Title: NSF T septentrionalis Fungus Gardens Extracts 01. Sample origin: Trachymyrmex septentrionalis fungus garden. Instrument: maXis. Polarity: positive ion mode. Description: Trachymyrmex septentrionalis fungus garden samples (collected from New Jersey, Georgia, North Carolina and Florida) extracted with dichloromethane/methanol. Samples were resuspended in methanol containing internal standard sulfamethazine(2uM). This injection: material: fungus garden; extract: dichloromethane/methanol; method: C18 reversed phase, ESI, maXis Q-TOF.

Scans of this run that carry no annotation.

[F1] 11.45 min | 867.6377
Vs (above 50% of base peak) at m/z 867.638.
M (5-20%) at m/z 194.116 245.233 270.120 277.071 293.065 356.120 373.084 417.186 529.232 671.431 705.530 716.574 846.640.

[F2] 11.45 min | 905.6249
Vs (above 50% of base peak) at m/z 905.637.
S (20-50%) at m/z 429.084 624.252 903.564 903.616.
M (5-20%) at m/z 195.125 222.081 222.972 235.162 299.071 591.256 609.285 623.236 902.587.

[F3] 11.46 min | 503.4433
Vs (above 50% of base peak) at m/z 503.444.
M (5-20%) at m/z 205.052 256.210 275.120 332.855 343.159 350.955 457.274 499.423 501.366 501.518.
W (below 5%) at m/z 485.290.

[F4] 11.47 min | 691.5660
Vs (above 50% of base peak) at m/z 437.340 691.565.
M (5-20%) at m/z 177.164 393.233 438.338 541.423 575.501 576.511 589.346 597.490 633.531 634.509 664.560 689.561.

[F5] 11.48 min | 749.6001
Vs (above 50% of base peak) at m/z 747.585 749.602.
S (20-50%) at m/z 715.557 717.587.
M (5-20%) at m/z 206.129 245.116 337.247 716.576 718.580 724.461 734.536 745.538 746.471 746.584.

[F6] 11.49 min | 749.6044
Vs (above 50% of base peak) at m/z 747.587 749.609.
S (20-50%) at m/z 715.560 717.575.
M (5-20%) at m/z 191.183 343.182 349.189 454.350 718.562 733.517 734.536 745.581 746.610 747.663.

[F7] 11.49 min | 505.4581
Vs (above 50% of base peak) at m/z 505.465.
S (20-50%) at m/z 503.445.
M (5-20%) at m/z 227.202 252.125 270.230 282.091 393.187 401.188 446.328 459.292 495.344 502.451 503.335.

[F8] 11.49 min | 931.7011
Vs (above 50% of base peak) at m/z 931.695.
S (20-50%) at m/z 929.686.
M (5-20%) at m/z 231.173 302.257 319.224 320.222 438.378 508.268 516.248 596.509 866.666 927.663 928.658 929.772.

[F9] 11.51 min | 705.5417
Vs (above 50% of base peak) at m/z 705.536.
S (20-50%) at m/z 297.169.
M (5-20%) at m/z 209.187 214.071 225.064 299.064 299.168 304.159 364.306 407.371 481.251 675.436 702.443 703.569.

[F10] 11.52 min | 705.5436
Vs (above 50% of base peak) at m/z 705.545.
M (5-20%) at m/z 219.140 323.159 351.157 369.313 391.287 405.346 409.370 444.278 506.471 561.492 587.885 631.938 703.567.

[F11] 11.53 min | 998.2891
Vs (above 50% of base peak) at m/z 355.070.
S (20-50%) at m/z 299.065 359.028 371.100 429.086.
M (5-20%) at m/z 239.092 281.051 300.058 356.073 357.061 373.076 430.091 445.126 503.103.

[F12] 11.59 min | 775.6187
Vs (above 50% of base peak) at m/z 773.614 775.621.
S (20-50%) at m/z 337.234 706.646.
M (5-20%) at m/z 199.150 286.009 299.069 338.267 365.234 597.474 707.638 720.602 743.576 772.619.

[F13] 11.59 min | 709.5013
Vs (above 50% of base peak) at m/z 641.516.
S (20-50%) at m/z 642.518.
M (5-20%) at m/z 187.152 270.249 358.190 384.380 403.297 467.264 633.442 641.429 705.537 706.477 706.638 707.527.

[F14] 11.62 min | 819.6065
Vs (above 50% of base peak) at m/z 819.607.
M (5-20%) at m/z 222.010 295.092 381.300 539.429 540.369 550.395 575.510 663.530 707.526 751.578 788.611 817.599 817.669.

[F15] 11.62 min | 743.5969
Vs (above 50% of base peak) at m/z 743.594.
S (20-50%) at m/z 335.212 741.604.
M (5-20%) at m/z 201.162 217.172 245.234 349.253 405.359 423.363 437.333 525.471 589.523 687.461 715.573.

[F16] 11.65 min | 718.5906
Vs (above 50% of base peak) at m/z 718.590.
S (20-50%) at m/z 715.564.
M (5-20%) at m/z 716.565.
W (below 5%) at m/z 167.991 177.164 334.349 407.368 413.420 437.242 442.373 451.370 481.329 619.454 698.530.

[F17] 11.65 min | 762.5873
Vs (above 50% of base peak) at m/z 706.625 762.584.
S (20-50%) at m/z 604.460 650.462 760.572.
M (5-20%) at m/z 184.070 337.287 340.219 380.203 538.356 606.462 707.624 758.857 759.641.

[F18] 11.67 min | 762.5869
Vs (above 50% of base peak) at m/z 650.464 762.593.
S (20-50%) at m/z 184.074 706.635.
M (5-20%) at m/z 351.244 436.269 621.484 621.527 707.643 719.602 758.513 759.596 759.647 760.608.

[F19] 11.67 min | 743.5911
Vs (above 50% of base peak) at m/z 743.592.
S (20-50%) at m/z 313.278 615.496 676.576 741.588.
M (5-20%) at m/z 191.074 225.164 236.992 282.315 321.244 333.209 337.228 463.344 677.586.

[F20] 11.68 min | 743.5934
Vs (above 50% of base peak) at m/z 743.596.
S (20-50%) at m/z 321.235 741.567.
M (5-20%) at m/z 217.153 287.195 309.247 319.215 349.202 424.192 445.317 519.294 616.486 676.594 678.633.

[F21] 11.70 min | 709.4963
Vs (above 50% of base peak) at m/z 641.513.
S (20-50%) at m/z 642.509 706.626 707.633.
M (5-20%) at m/z 251.092 297.181 329.170 337.160 339.285 435.328 525.343 551.330 643.523 706.567.

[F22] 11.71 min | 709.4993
Vs (above 50% of base peak) at m/z 641.506.
S (20-50%) at m/z 203.180 642.514 706.543 706.632 707.566 707.635.
M (5-20%) at m/z 183.138 184.956 337.223 493.356 589.536 707.176 707.491.

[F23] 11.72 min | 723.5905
Vs (above 50% of base peak) at m/z 723.587.
S (20-50%) at m/z 705.574.
M (5-20%) at m/z 383.073 423.369 551.360 552.322 580.484 583.471 603.531 686.464 706.618 720.592 721.566 721.594.

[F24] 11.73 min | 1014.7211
Vs (above 50% of base peak) at m/z 1014.724.
M (5-20%) at m/z 186.126 254.224 322.178 345.252 351.141 371.102 465.331 479.229 651.493 925.672 1011.666 1012.711 1012.747.

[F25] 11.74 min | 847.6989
Vs (above 50% of base peak) at m/z 847.700.
S (20-50%) at m/z 807.997.
M (5-20%) at m/z 579.361 664.618 665.622 705.500 706.505 721.482 831.635 832.650 844.087 844.577 845.555 845.644.

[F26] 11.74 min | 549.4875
Vs (above 50% of base peak) at m/z 549.486.
M (5-20%) at m/z 209.086 282.271 515.551 545.969 546.400 546.489 547.341 547.502.
W (below 5%) at m/z 274.956.

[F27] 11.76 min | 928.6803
Vs (above 50% of base peak) at m/z 928.690.
S (20-50%) at m/z 926.548.
M (5-20%) at m/z 355.071 548.299 591.437 627.270 822.232 822.658 869.779 924.758 925.550 925.769 926.656 926.814.

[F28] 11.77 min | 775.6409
Vs (above 50% of base peak) at m/z 775.640.
M (5-20%) at m/z 337.232 706.623 707.641 773.633.
W (below 5%) at m/z 250.116 258.046 315.196 373.093 465.326 467.355 507.466 615.551 688.595.

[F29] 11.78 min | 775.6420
Vs (above 50% of base peak) at m/z 775.641.
M (5-20%) at m/z 773.615.
W (below 5%) at m/z 252.235 281.238 367.263 491.393 615.538 705.609 706.614 717.579 721.475 759.553 772.605 773.678.

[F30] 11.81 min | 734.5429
Vs (above 50% of base peak) at m/z 676.589.
S (20-50%) at m/z 677.591.
M (5-20%) at m/z 291.184 435.333 459.930 463.354 678.603 697.526 719.522 731.568 731.591 731.705 732.547 732.602.
